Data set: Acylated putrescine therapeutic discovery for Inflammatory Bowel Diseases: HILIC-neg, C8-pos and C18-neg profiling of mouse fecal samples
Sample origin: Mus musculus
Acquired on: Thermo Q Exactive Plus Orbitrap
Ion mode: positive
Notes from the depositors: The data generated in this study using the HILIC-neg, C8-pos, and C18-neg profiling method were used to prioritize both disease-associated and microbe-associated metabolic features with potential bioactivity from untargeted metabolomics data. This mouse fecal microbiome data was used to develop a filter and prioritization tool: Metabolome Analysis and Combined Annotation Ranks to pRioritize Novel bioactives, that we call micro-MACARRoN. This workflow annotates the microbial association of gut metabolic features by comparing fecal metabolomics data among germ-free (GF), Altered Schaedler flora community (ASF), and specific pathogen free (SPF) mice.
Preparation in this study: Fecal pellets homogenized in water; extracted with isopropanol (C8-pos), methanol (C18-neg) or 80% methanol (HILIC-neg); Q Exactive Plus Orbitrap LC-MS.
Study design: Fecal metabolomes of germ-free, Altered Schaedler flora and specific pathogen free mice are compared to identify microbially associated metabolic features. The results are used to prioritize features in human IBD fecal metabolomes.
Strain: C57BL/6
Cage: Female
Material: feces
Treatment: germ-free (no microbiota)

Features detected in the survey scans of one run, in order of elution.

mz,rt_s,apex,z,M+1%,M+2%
601.104,356,3.3e5,-,-,-
765.603,357,1.0e6,1,46,-
511.256,357,7.7e5,-,-,-
508.348,357,7.0e5,1,39,-
513.303,357,5.6e5,1,44,-
779.619,357,3.1e5,-,-,-
586.430,357,2.7e5,3,128,-
517.273,357,2.6e5,-,-,-
602.087,357,2.4e5,-,-,-
448.344,357,2.2e5,-,-,-
407.294,357,1.1e6,-,-,-
285.298,357,1.1e6,-,-,-
425.305,357,5.1e5,-,-,-
594.413,357,4.0e5,-,-,-
430.370,357,3.7e5,-,-,-
406.297,357,3.6e5,-,-,-
355.285,357,2.9e5,-,-,-
586.079,357,2.5e5,-,-,-
746.039,357,2.3e5,-,-,-
492.345,357,2.2e5,-,-,-
616.762,358,2.7e5,-,-,-
557.412,358,2.1e5,-,-,-
712.579,358,4.3e5,-,-,-
571.754,358,2.7e5,-,-,-
330.337,359,4.5e5,-,-,-
664.586,359,2.5e5,-,-,-
711.575,360,8.5e5,-,-,-
616.093,360,3.9e5,3,112,-
542.403,360,2.1e5,-,-,-
625.446,360,2.9e5,-,-,-
640.122,360,2.4e5,-,-,-
465.442,361,2.3e5,1,34,-
631.103,361,2.1e5,3,67,-
407.314,362,2.7e5,-,-,-
351.289,362,2.8e5,1,23,-
639.787,362,2.1e5,-,-,-
630.768,362,2.6e5,-,-,-
771.576,362,1.1e6,1,40,13
279.159,362,5.7e5,-,-,-
596.095,362,3.2e5,3,65,-
